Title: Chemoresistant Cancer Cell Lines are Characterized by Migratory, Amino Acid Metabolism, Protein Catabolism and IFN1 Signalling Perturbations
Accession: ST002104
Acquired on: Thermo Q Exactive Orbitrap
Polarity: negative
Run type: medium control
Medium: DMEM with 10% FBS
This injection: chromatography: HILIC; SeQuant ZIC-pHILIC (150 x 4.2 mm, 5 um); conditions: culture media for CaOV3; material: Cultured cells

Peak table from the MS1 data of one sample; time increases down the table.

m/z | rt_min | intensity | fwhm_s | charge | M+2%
258.806 | 6.24 | 2.7e5 | 9 | - | -
156.066 | 6.24 | 2.5e5 | 36 | - | -
223.843 | 6.27 | 3.4e5 | 41 | - | -
186.905 | 6.28 | 5.2e5 | 41 | - | -
227.878 | 6.28 | 2.1e5 | 67 | - | -
108.996 | 6.30 | 2.7e5 | 56 | - | -
256.800 | 6.30 | 1.8e5 | 45 | - | -
169.873 | 6.32 | 1.9e6 | 94 | - | -
323.782 | 6.32 | 2.0e5 | 24 | - | -
171.066 | 6.32 | 1.9e5 | 26 | - | -
873.670 | 6.32 | 1.9e5 | 12 | - | -
119.951 | 6.33 | 1.7e6 | 90 | - | -
306.828 | 6.33 | 1.1e6 | 71 | - | -
478.624 | 6.38 | 1.3e6 | 107 | - | -
155.876 | 6.38 | 7.5e5 | 69 | - | -
275.838 | 6.38 | 2.8e5 | 49 | - | -
188.903 | 6.38 | 2.3e5 | 48 | - | -
153.878 | 6.39 | 7.5e5 | 75 | - | -
458.660 | 6.39 | 3.4e5 | 77 | - | -
414.970 | 6.39 | 2.8e5 | 49 | - | -
392.745 | 6.39 | 1.8e5 | 18 | - | -
187.884 | 6.41 | 4.2e5 | 70 | - | -
143.919 | 6.41 | 3.4e5 | 42 | - | -
566.561 | 6.41 | 2.1e5 | 14 | - | -
121.950 | 6.42 | 7.3e5 | 92 | - | -
388.695 | 6.42 | 3.6e5 | 19 | - | -
228.874 | 6.42 | 1.8e5 | 55 | - | -
205.799 | 6.44 | 1.9e5 | 5 | - | -
187.839 | 6.47 | 1.1e6 | 88 | - | -
559.564 | 6.47 | 7.4e5 | 69 | - | -
203.880 | 6.48 | 7.1e5 | 85 | - | -
573.581 | 6.48 | 2.5e5 | 14 | - | -
308.826 | 6.48 | 1.9e5 | 46 | - | -
302.832 | 6.51 | 1.8e6 | 68 | - | -
377.749 | 6.51 | 9.6e5 | 76 | - | -
472.668 | 6.51 | 3.4e5 | 47 | - | -
135.045 | 6.53 | 3.6e5 | 11 | - | -
304.794 | 6.53 | 3.1e5 | 62 | - | -
393.762 | 6.54 | 7.8e5 | 65 | - | -
89.941 | 6.54 | 6.8e5 | 76 | - | -
